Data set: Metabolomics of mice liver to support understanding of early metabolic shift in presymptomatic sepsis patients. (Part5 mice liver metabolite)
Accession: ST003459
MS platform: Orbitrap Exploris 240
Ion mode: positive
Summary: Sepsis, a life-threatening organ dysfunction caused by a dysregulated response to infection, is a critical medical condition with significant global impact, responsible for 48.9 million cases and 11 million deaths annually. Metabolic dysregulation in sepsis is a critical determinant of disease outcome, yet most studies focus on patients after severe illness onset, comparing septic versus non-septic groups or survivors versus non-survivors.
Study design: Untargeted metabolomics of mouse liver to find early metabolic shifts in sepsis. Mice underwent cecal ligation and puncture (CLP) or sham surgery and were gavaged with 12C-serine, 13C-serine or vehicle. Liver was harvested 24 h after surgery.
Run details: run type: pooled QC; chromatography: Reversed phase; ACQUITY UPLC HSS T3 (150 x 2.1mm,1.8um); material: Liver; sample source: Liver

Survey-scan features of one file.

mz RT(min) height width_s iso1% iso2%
254.173 7.40 2.3e6 3 - -
885.339 7.41 3.0e6 3 - -
774.797 7.41 2.7e6 3 - -
774.673 7.41 2.6e6 3 - -
774.925 7.41 1.8e6 3 - -
805.063 7.42 2.1e6 3 - -
746.750 7.47 1.8e6 3 - -
202.078 7.48 2.8e6 17 - -
890.281 7.48 1.9e6 5 - -
783.443 7.48 1.8e6 4 - -
839.514 7.48 1.6e6 5 - -
771.439 7.49 2.6e6 3 - -
771.639 7.49 2.3e6 2 - -
746.877 7.49 1.9e6 3 - -
771.036 7.50 5.5e6 3 - -
770.836 7.50 5.1e6 3 - -
642.531 7.50 3.5e6 3 92 -
771.237 7.50 3.4e6 4 - -
642.698 7.50 3.2e6 3 - -
770.636 7.50 2.3e6 3 - -
643.032 7.50 1.7e6 3 - -
187.126 7.55 9.8e6 3 - -
240.079 7.56 1.6e6 3 - -
214.090 7.57 4.3e6 3 - -
364.197 7.59 7.5e6 3 - -
369.152 7.59 4.3e6 3 - -
287.149 7.59 2.4e6 3 - -
214.180 7.59 1.9e6 3 - -
181.122 7.64 1.5e6 3 - -
246.243 7.65 5.6e6 3 - -
683.546 7.66 3.8e6 3 - -
820.053 7.66 3.3e6 3 - -
87.044 7.66 2.5e6 3 - -
683.378 7.66 2.4e6 3 112 -
683.880 7.66 2.2e6 3 - -
820.253 7.66 2.2e6 3 - -
819.853 7.66 1.8e6 3 - -
332.161 7.68 2.1e6 3 - -
259.238 7.71 1.6e6 3 - -
226.180 7.72 1.4e7 3 13 -
244.191 7.72 5.1e6 3 - -
266.173 7.72 4.2e6 3 - -
251.128 7.72 2.6e6 4 17 -
233.117 7.73 2.6e6 4 17 -
228.196 7.76 7.0e7 3 14 1
282.204 7.76 2.5e7 3 16 -
211.169 7.76 6.0e6 3 13 -
193.159 7.76 5.9e6 3 13 -
175.148 7.76 3.4e6 3 - -
229.180 7.76 2.4e6 4 - -
266.152 7.76 2.3e6 3 - -
298.178 7.76 1.6e6 3 - -
250.178 7.77 2.2e7 4 14 -
163.112 7.77 1.4e7 3 12 -
135.080 7.77 2.2e6 3 - -
223.064 7.83 3.9e7 3 - -
263.056 7.83 7.3e6 3 - -
224.063 7.83 4.9e6 3 - -
225.061 7.83 3.8e6 3 - -
448.218 7.83 1.9e6 3 - -
225.043 7.83 1.5e6 3 - -
158.154 7.87 4.9e6 3 - -
87.080 7.88 3.0e7 3 - -
327.008 7.89 1.7e7 3 10 93
331.002 7.89 5.5e6 3 10 12
251.000 7.89 5.4e6 3 - -
252.997 7.89 3.4e6 3 - -
174.992 7.89 1.6e6 3 - -
73.065 7.90 8.9e6 44 - -
393.286 7.91 6.6e6 3 23 -
376.260 7.91 2.1e6 3 - -
239.162 7.98 6.4e6 3 12 -
83.085 7.98 5.4e6 3 - -
199.169 7.98 4.8e6 3 14 -
81.070 7.98 1.6e6 3 - -
338.342 8.01 9.8e6 20 - -
360.324 8.02 3.1e6 22 - -
274.274 8.03 3.0e7 3 17 1
339.345 8.04 2.3e6 20 12 -
72.081 8.06 5.6e6 43 - -
415.212 8.07 2.0e7 3 27 4
432.238 8.07 1.2e7 3 30 -
87.080 8.09 3.0e7 15 - -
249.206 8.09 1.5e6 5 15 -
101.096 8.10 5.8e6 9 - -
87.080 8.13 2.9e7 3 - -
287.269 8.13 9.7e6 3 15 -
231.159 8.13 3.1e6 3 15 -
171.102 8.13 2.0e6 3 - -
288.290 8.14 3.8e6 3 16 -
227.164 8.14 2.1e6 4 16 -
209.154 8.14 1.6e6 3 - -
256.227 8.15 2.6e6 4 18 -
191.143 8.16 3.1e6 3 13 -
87.080 8.17 2.7e7 3 - -
101.096 8.17 6.2e6 4 - -
172.170 8.17 1.9e6 3 - -
279.102 8.22 1.3e7 3 19 2
101.096 8.22 6.6e6 3 - -
251.070 8.22 3.4e6 3 15 -
325.144 8.26 5.4e6 3 24 -
223.064 8.27 6.1e6 3 - -
535.335 8.27 1.8e6 3 54 -
513.322 8.27 1.7e6 3 56 -
491.309 8.27 1.5e6 3 59 -
297.083 8.28 2.4e6 3 - -
288.290 8.28 1.5e6 3 - -
623.388 8.33 2.0e6 4 69 -
645.401 8.33 1.5e6 4 67 -
579.362 8.34 3.6e6 3 60 -
601.375 8.34 2.7e6 4 62 -
535.335 8.35 4.1e6 3 62 -
513.322 8.35 4.0e6 3 60 -
557.348 8.35 4.0e6 3 52 -
87.080 8.36 2.9e7 12 - -
101.096 8.36 5.9e6 5 - -
491.309 8.36 3.9e6 3 49 -
469.296 8.36 3.0e6 3 54 -
327.078 8.36 2.5e6 3 18 -
447.283 8.37 2.3e6 3 50 -
788.480 8.37 1.6e6 3 46 -
425.270 8.37 1.5e6 4 41 -
700.427 8.38 2.2e6 3 35 -
656.401 8.38 2.2e6 3 39 -
744.453 8.38 2.1e6 3 41 11
612.374 8.38 1.7e6 3 36 -
231.159 8.38 1.5e6 3 - -
309.206 8.40 1.6e6 3 - -
345.275 8.41 2.7e6 3 22 -
101.096 8.43 5.4e6 11 - -
239.164 8.44 1.7e6 3 - -
189.073 8.44 1.5e6 73 - -
87.080 8.48 2.6e7 11 - -
324.275 8.48 2.9e6 4 18 -
343.296 8.50 3.1e6 3 21 -
299.162 8.52 3.8e6 3 18 -
161.096 8.52 3.1e6 3 12 -
277.180 8.52 2.4e6 3 18 -
354.285 8.52 2.1e6 3 18 -
203.107 8.52 1.8e6 3 13 -
302.305 8.63 3.9e6 3 19 -
245.175 8.67 5.8e6 4 15 -
115.039 8.67 4.4e6 4 5 -
171.102 8.67 2.9e6 4 9 -
72.081 8.72 4.3e6 24 - -
249.185 8.77 3.2e6 4 19 -
87.080 8.80 2.9e7 8 - -
430.346 8.81 2.3e8 4 27 4
842.659 8.81 9.1e7 3 53 16
377.299 8.81 2.5e7 4 27 4
825.633 8.81 2.2e7 3 57 15
847.615 8.81 1.5e7 3 50 17
435.302 8.81 1.1e7 4 28 5
359.288 8.81 6.5e6 4 26 3
101.096 8.81 5.5e6 10 - -
395.309 8.81 5.3e6 4 28 -
358.282 8.81 4.6e6 4 - -
93.630 8.81 4.0e6 3 - -
429.340 8.81 2.3e6 4 - -
841.654 8.81 1.7e6 3 - -
540.269 8.81 1.5e6 4 45 -
72.081 8.82 5.7e6 44 - -
202.078 8.82 2.4e6 5 13 -
315.301 8.82 1.8e6 4 22 -
783.553 8.83 1.5e6 3 40 -
371.240 8.84 1.7e7 3 19 3
331.248 8.84 1.1e7 3 19 -
313.144 8.85 7.3e6 3 19 -
91.054 8.85 3.7e6 3 9 -
205.086 8.86 5.2e6 4 14 -
149.023 8.87 8.1e6 5 9 -
279.159 8.87 6.7e6 3 18 -
244.227 8.87 5.9e6 3 15 -
163.039 8.87 1.8e6 4 9 -
87.080 8.89 2.7e7 5 - -
361.222 8.92 1.8e6 3 16 -
259.190 8.93 4.9e6 4 15 -
389.112 8.93 2.7e6 3 34 18
297.082 8.93 2.4e6 3 - -
200.201 8.94 1.1e7 4 13 -
101.096 8.94 4.9e6 3 - -
149.023 8.97 1.6e7 4 9 -
279.159 8.97 1.4e7 4 17 2
205.086 8.97 1.3e7 4 14 -
163.039 8.97 3.9e6 4 11 -
301.141 8.97 3.5e6 4 19 -
185.117 9.01 2.0e6 5 13 -
297.204 9.05 3.2e6 4 18 -
73.065 9.06 7.7e6 43 - -
257.211 9.06 3.9e6 5 16 -
191.086 9.06 1.7e6 3 17 -
366.285 9.07 1.0e7 5 21 3
380.301 9.07 2.3e6 5 - -
371.240 9.08 7.8e7 5 20 3
331.248 9.08 4.1e7 4 20 3
349.259 9.08 1.4e7 5 20 3
387.215 9.08 4.5e6 5 19 6
87.080 9.09 3.0e7 13 - -
87.080 9.13 2.7e7 3 - -
416.368 9.14 1.5e6 4 25 -
440.268 9.17 2.5e6 4 23 -
443.205 9.18 1.8e6 4 22 -
336.311 9.18 1.8e6 4 19 -
709.236 9.21 1.5e6 7 - -
788.038 9.24 1.6e6 11 - -
746.668 9.25 1.9e6 7 - -
788.094 9.25 1.8e6 8 43 -
787.982 9.25 1.6e6 10 - -
709.335 9.25 1.5e6 9 34 -
297.204 9.26 4.6e7 4 17 2
73.065 9.26 8.0e6 25 - -
399.235 9.26 3.8e6 5 19 -
313.178 9.26 2.5e6 4 16 -
183.174 9.26 2.0e6 3 12 -
359.243 9.26 1.8e6 5 20 -
257.211 9.27 2.4e7 4 16 2
275.222 9.27 1.8e7 4 17 -
101.096 9.27 5.6e6 26 - -
460.294 9.27 3.0e6 4 24 -
380.337 9.27 2.9e6 4 22 -
571.418 9.27 2.4e6 3 34 -
746.510 9.27 2.2e6 9 - -
746.563 9.27 1.5e6 12 - -
88.084 9.28 1.7e6 324 - -
251.201 9.29 3.7e6 4 17 -
424.364 9.34 4.0e6 4 24 4
504.320 9.34 3.3e6 4 24 -
468.390 9.41 4.5e6 4 25 5
548.347 9.41 1.6e6 4 28 -
381.298 9.42 7.8e6 11 23 3
359.316 9.42 4.4e6 10 26 -
427.267 9.42 3.0e6 7 23 -
422.311 9.42 1.7e6 5 22 -
341.305 9.43 1.5e6 10 23 -
512.416 9.48 2.7e6 4 31 -
587.367 9.52 1.9e6 5 58 -
565.354 9.53 2.0e6 5 68 -
247.227 9.54 2.4e6 4 16 -
403.233 9.54 2.1e6 3 21 -
543.340 9.55 2.3e6 7 64 -
87.080 9.56 2.9e7 6 - -
101.096 9.56 5.5e6 14 - -
521.327 9.56 2.2e6 9 60 -
499.314 9.57 2.1e6 8 59 -
72.081 9.60 4.9e6 48 - -
477.301 9.60 1.6e6 9 57 -
325.199 9.62 2.2e6 4 16 -
101.096 9.66 5.5e6 7 - -
427.267 9.66 2.8e6 5 22 -
245.175 9.67 5.6e6 5 15 -
217.143 9.67 1.6e6 5 - -
760.464 9.67 1.5e6 9 47 12
287.222 9.68 1.9e7 7 18 -
309.204 9.68 2.2e6 7 17 -
203.128 9.68 1.5e6 5 - -
87.080 9.69 2.7e7 3 - -
199.169 9.73 2.1e7 4 13 1
111.117 9.73 1.0e7 4 8 -
304.248 9.73 7.2e6 5 17 2
87.080 9.74 2.8e7 4 - -
87.080 9.77 2.8e7 11 - -
568.340 9.97 7.8e6 4 35 8
544.340 10.02 9.5e6 5 30 6
520.340 10.03 2.6e7 4 29 6
402.358 10.03 1.9e6 4 29 -
87.080 10.13 2.6e7 3 - -
73.065 10.18 6.8e6 19 - -
251.047 10.28 6.3e6 5 13 -
72.081 10.41 4.6e6 5 - -
73.065 10.43 6.1e6 5 - -
72.081 10.45 4.4e6 3 - -
87.080 10.53 2.7e7 19 - -
101.096 10.58 5.3e6 31 - -
73.065 10.68 6.3e6 8 - -
101.096 10.68 5.1e6 4 - -
87.080 10.76 2.7e7 8 - -
73.065 10.76 6.4e6 11 - -
101.096 10.76 5.3e6 3 - -
87.080 10.96 2.7e7 12 - -
101.096 10.96 5.3e6 4 - -
73.065 10.97 6.6e6 13 - -
87.080 11.00 2.6e7 3 - -
72.081 11.05 5.0e6 70 - -
522.356 11.08 1.5e6 5 31 7
101.096 11.09 5.3e6 12 - -
391.284 11.10 2.9e6 12 27 4
87.080 11.19 2.7e7 19 - -
275.258 11.19 1.9e6 5 19 -
654.332 11.19 1.7e6 6 34 10
424.363 11.20 1.5e6 5 26 6
101.096 11.35 5.4e6 7 - -
101.096 11.43 5.2e6 5 - -
682.290 11.48 2.6e6 111 - -
677.335 11.57 1.8e6 101 - -
73.065 11.58 7.0e6 13 - -
87.080 11.59 2.9e7 11 - -
101.096 11.64 5.2e6 5 - -
73.065 11.77 6.5e6 13 - -
73.065 11.83 6.6e6 4 - -
101.096 11.83 5.3e6 13 - -
440.410 11.91 5.6e6 5 30 6
73.065 11.95 6.4e6 11 - -
101.096 11.99 5.2e6 11 - -
256.263 12.18 4.0e6 5 20 -
87.080 12.32 2.7e7 5 - -
73.065 12.32 6.6e6 17 - -
101.096 12.32 5.2e6 7 - -
485.811 12.33 1.6e6 3 - -
72.081 12.36 4.7e6 67 - -
101.096 12.38 5.0e6 3 - -
101.096 12.48 5.2e6 7 - -
73.065 12.58 6.4e6 21 - -
101.096 12.60 5.2e6 6 - -
101.096 12.66 5.1e6 7 - -
87.080 12.73 2.5e7 3 - -
101.096 12.77 5.0e6 3 - -
73.065 12.93 6.5e6 22 - -
101.096 12.93 5.2e6 14 - -
353.266 13.01 1.5e7 7 20 3
331.284 13.01 8.3e6 6 22 3
313.274 13.01 3.9e6 7 19 3
348.311 13.01 1.6e6 6 19 -
72.081 13.02 4.7e6 22 - -
101.096 13.05 5.1e6 14 - -
73.065 13.29 6.3e6 17 - -
72.081 13.40 4.5e6 28 - -
101.096 13.42 5.2e6 3 - -
87.080 13.45 2.5e7 4 - -
101.096 13.52 5.3e6 18 - -
73.065 13.55 6.3e6 8 - -
485.811 13.74 1.6e6 3 - -
101.096 13.82 5.2e6 6 - -
101.096 13.89 5.2e6 7 - -
87.080 13.98 2.7e7 20 - -
101.096 13.98 5.3e6 6 - -
73.065 14.08 6.4e6 32 - -
101.096 14.14 5.0e6 3 - -
72.081 14.16 4.8e6 52 - -
101.096 14.19 5.0e6 4 - -
73.065 14.28 6.4e6 11 - -
87.080 14.29 2.7e7 10 - -
73.065 14.36 5.9e6 5 - -
101.096 14.42 5.2e6 13 - -
87.080 14.45 2.6e7 3 - -
101.096 14.57 5.1e6 14 - -
312.326 14.67 2.9e6 16 22 -
101.096 14.71 4.9e6 3 - -
73.065 14.74 6.4e6 12 - -
101.096 14.75 5.3e6 5 - -
485.811 14.81 1.8e6 3 - -
101.096 14.92 5.3e6 5 - -
